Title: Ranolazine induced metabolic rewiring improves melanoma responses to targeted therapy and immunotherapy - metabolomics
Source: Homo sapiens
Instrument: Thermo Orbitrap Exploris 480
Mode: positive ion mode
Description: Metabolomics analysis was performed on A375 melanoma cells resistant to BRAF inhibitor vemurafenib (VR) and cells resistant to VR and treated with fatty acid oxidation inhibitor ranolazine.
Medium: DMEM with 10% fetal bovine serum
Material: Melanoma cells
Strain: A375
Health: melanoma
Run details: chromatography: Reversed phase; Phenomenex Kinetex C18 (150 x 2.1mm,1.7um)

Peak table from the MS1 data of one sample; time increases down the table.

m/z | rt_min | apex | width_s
675.544 | 2.05 | 1.9e5 | 9
717.591 | 2.05 | 1.8e5 | 11
830.568 | 2.05 | 1.7e5 | 5
572.811 | 2.05 | 1.6e5 | 1
268.264 | 2.05 | 1.4e5 | 3
78.287 | 2.05 | 1.4e5 | 12
804.553 | 2.05 | 1.4e5 | 8
234.114 | 2.05 | 1.3e5 | 2
213.076 | 2.05 | 1.2e5 | 2
778.537 | 2.05 | 1.2e5 | 2
230.175 | 2.05 | 1.1e5 | 2
585.819 | 2.05 | 1.1e5 | 2
78.175 | 2.05 | 3.3e5 | 12
97.514 | 2.05 | 3.1e5 | 4
84.510 | 2.05 | 3.0e5 | 6
755.540 | 2.05 | 2.3e5 | 12
679.510 | 2.05 | 1.9e5 | 11
214.253 | 2.05 | 1.8e5 | 1
818.606 | 2.05 | 1.7e5 | 10
750.544 | 2.05 | 1.7e5 | 10
209.154 | 2.05 | 1.4e5 | 2
791.579 | 2.05 | 1.1e5 | 5
126.972 | 2.05 | 9.4e4 | 5
155.143 | 2.05 | 9.2e4 | 3
720.555 | 2.06 | 6.4e5 | 12
318.300 | 2.06 | 5.7e5 | 2
650.439 | 2.06 | 3.9e5 | 5
199.169 | 2.06 | 1.3e5 | 2
95.086 | 2.06 | 7.3e4 | 4
352.793 | 2.06 | 2.6e5 | 8
225.196 | 2.06 | 2.6e5 | 2
271.190 | 2.06 | 1.3e5 | 1
89.008 | 2.06 | 1.2e5 | 11
156.991 | 2.06 | 1.2e5 | 6
187.126 | 2.06 | 7.6e4 | 9
279.159 | 2.06 | 6.2e4 | 4
496.340 | 2.07 | 6.1e5 | 4
833.589 | 2.07 | 3.6e5 | 13
149.023 | 2.07 | 3.1e5 | 2
257.172 | 2.07 | 2.1e5 | 2
223.097 | 2.07 | 1.3e5 | 2
400.765 | 2.07 | 1.1e5 | 5
167.999 | 2.07 | 1.1e5 | 9
401.747 | 2.07 | 8.9e4 | 8
724.528 | 2.07 | 6.9e4 | 2
435.343 | 2.07 | 6.8e4 | 3
281.211 | 2.07 | 6.7e4 | 2
302.305 | 2.07 | 6.0e5 | 2
343.787 | 2.07 | 5.9e5 | 7
235.190 | 2.07 | 3.3e5 | 2
90.008 | 2.07 | 2.4e5 | 1
227.410 | 2.07 | 2.0e5 | 9
111.522 | 2.07 | 1.8e5 | 2
68.993 | 2.07 | 1.7e5 | 8
269.211 | 2.07 | 1.6e5 | 88
113.017 | 2.07 | 1.3e5 | 9
415.261 | 2.07 | 7.2e4 | 6
105.520 | 2.07 | 6.6e4 | 6
597.379 | 2.07 | 6.2e4 | 3
109.023 | 2.07 | 6.7e5 | 32
69.070 | 2.07 | 2.9e5 | 2
88.076 | 2.07 | 2.7e5 | 45
261.110 | 2.07 | 1.9e5 | 2
119.014 | 2.07 | 1.9e5 | 11
136.022 | 2.07 | 1.5e5 | 2
143.143 | 2.07 | 1.0e5 | 1
431.095 | 2.07 | 9.1e4 | 1
84.064 | 2.07 | 8.0e4 | 2
109.524 | 2.07 | 7.6e4 | 23
142.123 | 2.07 | 7.3e4 | 3
478.329 | 2.07 | 7.0e4 | 5
210.185 | 2.07 | 6.3e4 | 1
433.265 | 2.07 | 5.9e4 | 2
272.222 | 2.07 | 5.8e4 | 2
406.748 | 2.08 | 5.3e5 | 15
500.379 | 2.08 | 2.7e5 | 2
239.128 | 2.08 | 1.1e5 | 2
413.253 | 2.08 | 7.3e4 | 1
114.055 | 2.08 | 6.7e4 | 3
250.178 | 2.08 | 4.9e5 | 2
769.558 | 2.08 | 4.3e5 | 22
258.279 | 2.08 | 2.2e5 | 2
211.169 | 2.08 | 2.2e5 | 2
195.993 | 2.08 | 2.0e5 | 11
798.602 | 2.08 | 1.9e5 | 11
344.289 | 2.08 | 1.6e5 | 6
175.148 | 2.08 | 1.4e5 | 2
414.254 | 2.08 | 8.2e4 | 6
412.291 | 2.08 | 8.0e4 | 1
785.529 | 2.08 | 7.7e4 | 7
722.561 | 2.08 | 7.6e4 | 6
329.316 | 2.08 | 7.5e4 | 3
700.528 | 2.08 | 7.0e4 | 2
413.266 | 2.08 | 5.6e4 | 3
130.522 | 2.09 | 3.6e5 | 7
193.159 | 2.09 | 2.0e5 | 2
763.595 | 2.09 | 1.7e5 | 10
132.531 | 2.09 | 1.4e5 | 5
116.524 | 2.09 | 1.3e5 | 3
152.995 | 2.09 | 1.3e5 | 8
223.169 | 2.09 | 1.2e5 | 5
392.732 | 2.09 | 1.2e5 | 6
419.250 | 2.09 | 1.0e5 | 5
404.171 | 2.09 | 9.1e4 | 1
693.526 | 2.09 | 7.2e4 | 8
379.725 | 2.09 | 7.1e4 | 2
329.232 | 2.09 | 6.1e4 | 2
169.086 | 2.09 | 5.4e4 | 4
213.146 | 2.09 | 9.9e5 | 1
191.164 | 2.09 | 4.2e5 | 2
99.014 | 2.09 | 2.2e5 | 5
103.087 | 2.09 | 1.3e5 | 5
255.159 | 2.09 | 1.2e5 | 2
432.764 | 2.09 | 1.1e5 | 6
430.748 | 2.09 | 1.0e5 | 7
115.964 | 2.09 | 8.1e4 | 5
240.196 | 2.09 | 7.5e4 | 1
157.122 | 2.09 | 6.2e4 | 3
398.328 | 2.09 | 5.5e4 | 2
113.071 | 2.10 | 1.1e6 | 2
115.050 | 2.10 | 1.8e5 | 7
154.967 | 2.10 | 6.9e4 | 6
798.537 | 2.10 | 5.6e4 | 2
223.064 | 2.10 | 6.4e5 | 2
224.063 | 2.10 | 9.9e4 | 2
325.199 | 2.10 | 7.9e4 | 2
155.993 | 2.10 | 7.5e4 | 3
285.206 | 2.10 | 7.2e4 | 5
153.127 | 2.10 | 5.5e4 | 2
391.284 | 2.11 | 1.2e6 | 14
768.554 | 2.11 | 9.5e5 | 14
834.601 | 2.11 | 9.2e5 | 10
718.539 | 2.11 | 8.9e5 | 12
832.586 | 2.11 | 7.2e5 | 12
272.258 | 2.11 | 6.5e5 | 1
81.395 | 2.11 | 6.0e5 | 11
792.591 | 2.11 | 5.9e5 | 9
393.740 | 2.11 | 5.8e5 | 11
689.559 | 2.11 | 5.7e5 | 11
84.286 | 2.11 | 5.5e5 | 9
766.575 | 2.11 | 5.4e5 | 12
768.590 | 2.11 | 5.1e5 | 11
770.570 | 2.11 | 5.0e5 | 11
524.371 | 2.11 | 4.7e5 | 6
130.533 | 2.11 | 4.7e5 | 18
399.764 | 2.11 | 4.7e5 | 7
718.575 | 2.11 | 4.5e5 | 8
752.559 | 2.11 | 4.3e5 | 14
84.510 | 2.11 | 4.1e5 | 5
794.570 | 2.11 | 4.0e5 | 9
794.606 | 2.11 | 3.8e5 | 11
708.545 | 2.11 | 3.7e5 | 12
721.558 | 2.11 | 3.2e5 | 7
778.575 | 2.11 | 3.0e5 | 12
407.250 | 2.11 | 3.0e5 | 9
81.507 | 2.11 | 2.7e5 | 7
434.339 | 2.11 | 2.6e5 | 7
84.398 | 2.11 | 2.5e5 | 9
419.756 | 2.11 | 2.4e5 | 10
431.756 | 2.11 | 2.2e5 | 12
398.311 | 2.11 | 2.0e5 | 2
400.748 | 2.11 | 1.9e5 | 12
87.177 | 2.11 | 1.8e5 | 9
702.544 | 2.11 | 1.8e5 | 8
78.505 | 2.11 | 1.7e5 | 6
84.621 | 2.11 | 1.7e5 | 10
676.455 | 2.11 | 1.7e5 | 5
498.364 | 2.11 | 1.7e5 | 1
764.559 | 2.11 | 1.6e5 | 8
82.953 | 2.11 | 1.6e5 | 6
792.555 | 2.11 | 1.6e5 | 11
822.601 | 2.11 | 1.6e5 | 5
790.577 | 2.11 | 1.6e5 | 10
418.186 | 2.11 | 1.5e5 | 1
89.843 | 2.11 | 1.3e5 | 9
717.563 | 2.11 | 1.3e5 | 7
87.401 | 2.11 | 1.2e5 | 6
819.610 | 2.11 | 1.1e5 | 7
239.164 | 2.11 | 1.1e5 | 5
751.547 | 2.11 | 1.0e5 | 6
86.953 | 2.11 | 1.0e5 | 6
862.632 | 2.11 | 9.7e4 | 2
279.232 | 2.11 | 9.6e4 | 5
234.132 | 2.11 | 9.5e4 | 7
820.621 | 2.11 | 9.4e4 | 2
664.528 | 2.11 | 8.9e4 | 6
426.306 | 2.11 | 8.9e4 | 1
773.528 | 2.11 | 8.6e4 | 5
386.732 | 2.11 | 8.2e4 | 4
241.180 | 2.11 | 7.8e4 | 5
149.988 | 2.11 | 7.8e4 | 6
87.288 | 2.11 | 7.7e4 | 6
787.038 | 2.11 | 7.7e4 | 4
81.171 | 2.11 | 7.6e4 | 6
406.242 | 2.11 | 7.5e4 | 8
385.347 | 2.11 | 7.4e4 | 3
322.259 | 2.11 | 7.3e4 | 14
188.000 | 2.11 | 7.2e4 | 5
491.361 | 2.11 | 7.2e4 | 4
125.096 | 2.11 | 7.1e4 | 2
84.062 | 2.11 | 7.1e4 | 5
778.537 | 2.11 | 7.1e4 | 5
135.080 | 2.11 | 6.9e4 | 2
85.843 | 2.11 | 6.6e4 | 5
239.201 | 2.11 | 6.4e4 | 1
726.543 | 2.11 | 6.0e4 | 3
82.729 | 2.11 | 6.0e4 | 4
297.206 | 2.11 | 6.0e4 | 2
78.616 | 2.11 | 5.9e4 | 3
327.215 | 2.11 | 5.7e4 | 2
781.594 | 2.11 | 5.7e4 | 2
828.552 | 2.11 | 5.4e4 | 4
81.619 | 2.11 | 5.4e4 | 4
759.038 | 2.11 | 5.3e4 | 2
295.227 | 2.11 | 1.1e6 | 2
353.230 | 2.11 | 1.0e6 | 2
313.237 | 2.11 | 7.8e5 | 2
279.093 | 2.11 | 5.3e5 | 2
100.112 | 2.11 | 2.6e5 | 59
213.600 | 2.11 | 2.5e5 | 2
367.336 | 2.11 | 1.8e5 | 4
385.167 | 2.11 | 1.7e5 | 2
177.164 | 2.11 | 1.6e5 | 2
420.764 | 2.11 | 1.3e5 | 7
195.174 | 2.11 | 1.3e5 | 1
283.190 | 2.11 | 7.8e4 | 6
178.991 | 2.11 | 6.3e4 | 2
173.117 | 2.11 | 5.9e4 | 4
194.115 | 2.11 | 5.8e4 | 13
858.601 | 2.11 | 5.4e4 | 3
110.522 | 2.11 | 8.8e5 | 31
352.291 | 2.11 | 4.6e5 | 9
418.748 | 2.11 | 1.8e5 | 9
413.756 | 2.11 | 9.6e4 | 8
185.154 | 2.11 | 9.1e4 | 4
112.520 | 2.11 | 8.0e4 | 1
816.590 | 2.11 | 7.9e4 | 4
237.149 | 2.11 | 7.3e4 | 2
691.547 | 2.11 | 7.1e4 | 5
443.756 | 2.11 | 6.9e4 | 4
444.764 | 2.11 | 6.3e4 | 4
197.154 | 2.11 | 6.0e4 | 5
274.201 | 2.11 | 5.8e4 | 2
89.955 | 2.11 | 5.5e4 | 2
371.316 | 2.11 | 5.3e4 | 5
407.756 | 2.12 | 3.7e5 | 18
174.128 | 2.12 | 3.3e5 | 65
90.008 | 2.12 | 2.8e5 | 6
192.138 | 2.12 | 2.5e5 | 2
795.573 | 2.12 | 2.1e5 | 7
692.559 | 2.12 | 1.8e5 | 3
776.559 | 2.12 | 1.6e5 | 11
270.316 | 2.12 | 1.0e5 | 2
405.740 | 2.12 | 9.6e4 | 4
765.563 | 2.12 | 7.7e4 | 4
745.593 | 2.12 | 5.2e4 | 3
372.311 | 2.12 | 1.2e6 | 2
159.969 | 2.12 | 1.1e5 | 44
181.122 | 2.12 | 9.9e4 | 2
267.196 | 2.12 | 6.2e4 | 7
99.055 | 2.13 | 5.8e5 | 1
101.071 | 2.13 | 4.1e5 | 1
227.408 | 2.13 | 2.1e5 | 5
100.039 | 2.13 | 1.2e5 | 4
98.071 | 2.13 | 9.1e4 | 2
123.055 | 2.13 | 9.1e4 | 8
112.519 | 2.13 | 8.0e4 | 1
86.060 | 2.13 | 7.0e4 | 7
125.090 | 2.13 | 6.8e4 | 2
798.537 | 2.13 | 6.6e4 | 6
572.437 | 2.13 | 6.3e4 | 4
139.112 | 2.13 | 5.4e4 | 1
394.242 | 2.13 | 2.4e5 | 11
558.421 | 2.13 | 1.9e5 | 2
172.956 | 2.13 | 1.4e5 | 20
399.740 | 2.13 | 1.2e5 | 10
183.988 | 2.13 | 8.4e4 | 2
418.280 | 2.13 | 8.2e4 | 3
225.149 | 2.13 | 8.0e4 | 2
523.359 | 2.13 | 8.0e4 | 4
354.285 | 2.13 | 7.5e4 | 1
155.993 | 2.13 | 6.9e4 | 2
793.558 | 2.13 | 6.2e4 | 4
293.232 | 2.14 | 4.7e5 | 2
310.259 | 2.14 | 1.9e5 | 2
315.214 | 2.14 | 1.4e5 | 2
183.022 | 2.14 | 8.0e4 | 25
440.358 | 2.14 | 7.9e4 | 2
225.196 | 2.14 | 5.9e4 | 3
379.725 | 2.14 | 5.8e4 | 2
285.298 | 2.14 | 5.6e4 | 5
528.411 | 2.14 | 4.9e4 | 4
198.185 | 2.14 | 5.7e5 | 2
327.008 | 2.14 | 4.9e5 | 2
329.005 | 2.14 | 4.3e5 | 2
311.185 | 2.14 | 2.1e5 | 2
299.183 | 2.14 | 1.7e5 | 2
331.002 | 2.14 | 1.6e5 | 1
294.228 | 2.14 | 1.5e5 | 5
277.201 | 2.14 | 1.4e5 | 4
343.267 | 2.14 | 9.1e4 | 6
253.180 | 2.14 | 8.2e4 | 3
351.283 | 2.14 | 7.3e4 | 4
242.211 | 2.14 | 6.3e4 | 1
773.024 | 2.14 | 6.1e4 | 2
316.321 | 2.14 | 6.0e4 | 2
500.277 | 2.15 | 1.6e5 | 1
384.322 | 2.15 | 1.0e5 | 1
254.211 | 2.15 | 6.2e4 | 1
838.624 | 2.15 | 5.6e4 | 2
299.222 | 2.15 | 5.0e4 | 2
87.092 | 2.16 | 1.0e6 | 2
128.118 | 2.16 | 6.9e5 | 2
111.092 | 2.16 | 6.1e5 | 2
101.071 | 2.16 | 4.7e5 | 2
110.071 | 2.16 | 4.5e5 | 2
112.087 | 2.16 | 3.6e5 | 2
153.113 | 2.16 | 3.1e5 | 2
155.129 | 2.16 | 2.6e5 | 2
99.092 | 2.16 | 2.4e5 | 2
95.060 | 2.16 | 1.9e5 | 3
70.065 | 2.16 | 1.7e5 | 2
456.353 | 2.16 | 1.1e5 | 2
149.082 | 2.16 | 1.1e5 | 2
141.066 | 2.16 | 7.8e4 | 4
150.103 | 2.16 | 6.3e4 | 3
160.074 | 2.16 | 6.0e4 | 3
339.214 | 2.16 | 5.9e4 | 1
121.064 | 2.16 | 5.5e4 | 3
444.764 | 2.16 | 5.5e4 | 11
99.055 | 2.16 | 7.5e5 | 2
126.103 | 2.16 | 6.6e5 | 2
74.060 | 2.16 | 3.7e5 | 19
97.076 | 2.16 | 3.6e5 | 2
163.098 | 2.16 | 2.9e5 | 3
179.093 | 2.16 | 2.7e5 | 3
123.079 | 2.16 | 2.0e5 | 2
122.071 | 2.16 | 2.0e5 | 2
151.098 | 2.16 | 1.5e5 | 2
394.142 | 2.16 | 1.3e5 | 1
136.087 | 2.16 | 1.2e5 | 2
223.096 | 2.16 | 9.7e4 | 1
161.082 | 2.16 | 9.7e4 | 4
96.068 | 2.16 | 9.2e4 | 1
202.109 | 2.16 | 7.6e4 | 3
377.115 | 2.16 | 7.3e4 | 1
129.102 | 2.16 | 7.0e4 | 2
152.082 | 2.16 | 6.6e4 | 3
117.028 | 2.16 | 6.2e4 | 3
786.031 | 2.16 | 5.7e4 | 2
358.165 | 2.16 | 2.6e5 | 2
420.181 | 2.16 | 1.3e5 | 1
177.055 | 2.16 | 1.0e5 | 1
151.112 | 2.16 | 1.0e5 | 2
237.185 | 2.16 | 4.8e4 | 2
295.190 | 2.17 | 2.5e5 | 2
249.206 | 2.17 | 2.1e5 | 2
255.196 | 2.17 | 1.9e5 | 2
271.188 | 2.17 | 9.3e4 | 2
227.201 | 2.17 | 8.9e4 | 2
400.242 | 2.17 | 6.3e4 | 6
114.055 | 2.17 | 5.8e4 | 2
213.149 | 2.17 | 4.9e4 | 2
466.329 | 2.17 | 1.9e5 | 6
125.071 | 2.17 | 1.2e5 | 3
117.066 | 2.17 | 9.9e4 | 10
172.170 | 2.18 | 2.1e5 | 2
155.993 | 2.18 | 9.0e4 | 4
211.169 | 2.18 | 5.4e4 | 5
302.305 | 2.18 | 3.3e5 | 5
398.327 | 2.18 | 2.5e5 | 4
304.300 | 2.19 | 4.0e5 | 5
84.510 | 2.19 | 2.0e5 | 9
616.463 | 2.19 | 1.5e5 | 2
258.279 | 2.19 | 1.3e5 | 4
498.400 | 2.19 | 9.5e4 | 5
391.305 | 2.19 | 8.3e4 | 2
373.295 | 2.19 | 7.5e4 | 1
201.185 | 2.19 | 7.1e4 | 4
578.273 | 2.19 | 6.9e4 | 6
526.293 | 2.19 | 6.2e4 | 2
415.261 | 2.19 | 6.9e4 | 11
179.107 | 2.20 | 4.5e5 | 1
368.301 | 2.20 | 2.2e5 | 2
373.256 | 2.20 | 9.8e4 | 2
137.133 | 2.20 | 7.5e4 | 2
542.426 | 2.20 | 7.5e4 | 5
351.274 | 2.20 | 7.4e4 | 1
356.294 | 2.20 | 5.1e4 | 7
99.055 | 2.20 | 1.0e6 | 3
101.071 | 2.20 | 4.3e5 | 1
97.076 | 2.20 | 3.8e5 | 3
256.227 | 2.20 | 1.6e5 | 2
454.374 | 2.20 | 8.6e4 | 5
148.087 | 2.20 | 7.0e4 | 4
120.056 | 2.20 | 5.3e4 | 5
433.265 | 2.20 | 5.2e4 | 3
209.190 | 2.20 | 5.2e4 | 2
329.269 | 2.21 | 2.1e5 | 2
480.202 | 2.21 | 1.9e5 | 1
